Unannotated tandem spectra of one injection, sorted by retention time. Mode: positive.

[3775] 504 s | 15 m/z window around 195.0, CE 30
data <- data.frame(peak_mz = c(55.055, 57.071, 69.071, 74.097, 81.070, 89.060, 95.050, 95.086, 100.076, 107.086, 109.101, 111.117, 121.101, 123.080, 132.102, 137.096, 139.112, 156.998, 172.993, 187.009, 194.117, 195.174),
  height = c(20, 39, 54, 64, 25, 27, 21, 30, 21, 22, 24, 26, 26, 20, 19, 20, 41, 48, 21, 100, 18, 27))

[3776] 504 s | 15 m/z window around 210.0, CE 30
data <- data.frame(peak_mz = c(57.071, 69.071, 80.948, 81.070, 95.049, 95.086, 107.086, 109.101, 141.000, 149.023, 158.027, 160.917, 171.014, 174.932, 177.956, 186.969, 187.009, 188.948, 201.024, 202.963, 209.117, 209.153),
  height = c(14, 8, 30, 10, 12, 12, 8, 9, 18, 20, 10, 26, 41, 11, 11, 33, 19, 14, 59, 100, 13, 14))

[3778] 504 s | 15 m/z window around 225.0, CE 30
data <- data.frame(peak_mz = c(53.039, 57.071, 69.071, 81.070, 83.086, 90.977, 93.070, 95.050, 95.086, 107.086, 109.102, 123.081, 141.000, 165.055, 171.013, 185.029, 187.009, 201.024, 215.040, 219.046, 224.128, 225.042),
  height = c(12, 19, 15, 19, 13, 100, 19, 27, 21, 13, 14, 13, 20, 12, 16, 39, 15, 22, 54, 16, 25, 17))

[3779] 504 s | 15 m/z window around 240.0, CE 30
data <- data.frame(peak_mz = c(57.071, 58.066, 69.070, 71.086, 81.070, 89.060, 91.058, 95.086, 107.086, 109.101, 123.117, 201.024, 218.868, 223.063, 226.893, 231.035, 235.169, 237.079, 237.147, 238.080, 239.070, 240.073),
  height = c(24, 15, 9, 8, 14, 8, 16, 14, 7, 8, 9, 11, 8, 23, 16, 10, 10, 88, 9, 18, 100, 15))

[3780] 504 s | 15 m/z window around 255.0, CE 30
data <- data.frame(peak_mz = c(51.941, 55.055, 57.071, 67.055, 69.071, 71.086, 80.948, 81.070, 83.086, 90.977, 93.037, 93.070, 95.086, 98.985, 109.101, 209.116, 215.040, 218.868, 245.050, 249.185, 251.046, 251.127),
  height = c(29, 23, 67, 23, 39, 22, 31, 39, 27, 28, 21, 21, 45, 40, 35, 21, 22, 41, 22, 100, 31, 27))

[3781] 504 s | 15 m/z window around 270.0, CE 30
data <- data.frame(peak_mz = c(51.941, 55.055, 57.071, 67.055, 67.935, 69.070, 70.066, 71.086, 81.070, 83.086, 85.102, 88.076, 93.070, 95.086, 97.102, 106.086, 109.101, 121.101, 218.868, 219.874, 220.884, 236.879),
  height = c(53, 26, 100, 31, 28, 41, 30, 58, 46, 42, 28, 60, 21, 61, 26, 31, 41, 22, 99, 35, 55, 34))

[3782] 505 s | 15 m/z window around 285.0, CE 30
data <- data.frame(peak_mz = c(51.941, 55.055, 57.071, 69.070, 71.086, 81.070, 83.086, 88.076, 95.086, 102.948, 109.101, 149.023, 208.884, 218.868, 219.875, 220.884, 221.884, 236.879, 281.295, 282.278, 283.258, 284.295),
  height = c(37, 27, 57, 49, 32, 51, 41, 28, 52, 46, 29, 47, 37, 82, 27, 100, 25, 34, 24, 76, 35, 78))

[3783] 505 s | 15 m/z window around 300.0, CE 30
data <- data.frame(peak_mz = c(51.941, 57.071, 67.055, 69.070, 71.086, 80.050, 80.948, 81.070, 83.086, 90.977, 95.086, 97.101, 107.086, 109.101, 123.117, 218.868, 219.871, 220.885, 226.893, 236.878, 254.888, 299.062),
  height = c(30, 64, 27, 37, 31, 25, 30, 45, 26, 70, 45, 22, 25, 39, 24, 100, 24, 48, 33, 42, 23, 24))

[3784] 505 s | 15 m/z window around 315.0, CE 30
data <- data.frame(peak_mz = c(57.071, 59.032, 61.011, 69.071, 71.086, 73.047, 75.027, 77.042, 79.021, 83.086, 85.102, 91.058, 93.037, 95.016, 95.086, 97.102, 105.073, 111.117, 119.089, 209.117, 237.111, 313.273),
  height = c(18, 20, 19, 12, 14, 16, 30, 83, 28, 12, 7, 89, 100, 10, 6, 11, 26, 7, 9, 7, 6, 16))

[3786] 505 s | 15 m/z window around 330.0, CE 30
data <- data.frame(peak_mz = c(57.071, 61.011, 67.055, 69.071, 75.027, 77.042, 81.070, 83.086, 91.058, 93.037, 95.086, 98.984, 109.101, 218.869, 233.036, 313.277, 325.292, 326.294, 327.078, 328.082, 328.339, 330.336),
  height = c(9, 5, 6, 6, 37, 7, 5, 5, 9, 100, 9, 9, 6, 7, 8, 5, 41, 10, 38, 7, 23, 10))

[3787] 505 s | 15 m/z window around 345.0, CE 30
data <- data.frame(peak_mz = c(57.071, 59.032, 61.011, 69.070, 71.086, 73.047, 75.027, 77.006, 77.042, 79.022, 83.086, 85.102, 91.058, 93.037, 97.102, 105.073, 111.117, 119.089, 133.104, 329.323, 330.326, 343.338),
  height = c(14, 60, 45, 11, 12, 38, 76, 9, 97, 19, 12, 7, 97, 100, 15, 38, 8, 16, 7, 52, 16, 9))

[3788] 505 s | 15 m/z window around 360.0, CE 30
data <- data.frame(peak_mz = c(57.071, 67.055, 69.071, 71.086, 80.948, 81.070, 83.086, 85.102, 90.977, 91.058, 93.037, 95.086, 97.101, 107.052, 109.101, 267.268, 323.275, 341.305, 345.317, 353.266, 354.269, 358.367),
  height = c(40, 10, 15, 28, 18, 18, 16, 14, 23, 16, 68, 27, 14, 10, 20, 11, 10, 24, 13, 100, 33, 11))

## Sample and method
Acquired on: Thermo Q Exactive Orbitrap
Run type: standard
Material: small molecule standard mixes
Method: positive ion mode, C18 reversed phase
Sample: pulldowngroup: standards; chromatography: Reversed phase; Thermo Hypersil GOLD aQ C18 (100 x 2.1mm,1.9um); sample source: standards (STD)
Dataset: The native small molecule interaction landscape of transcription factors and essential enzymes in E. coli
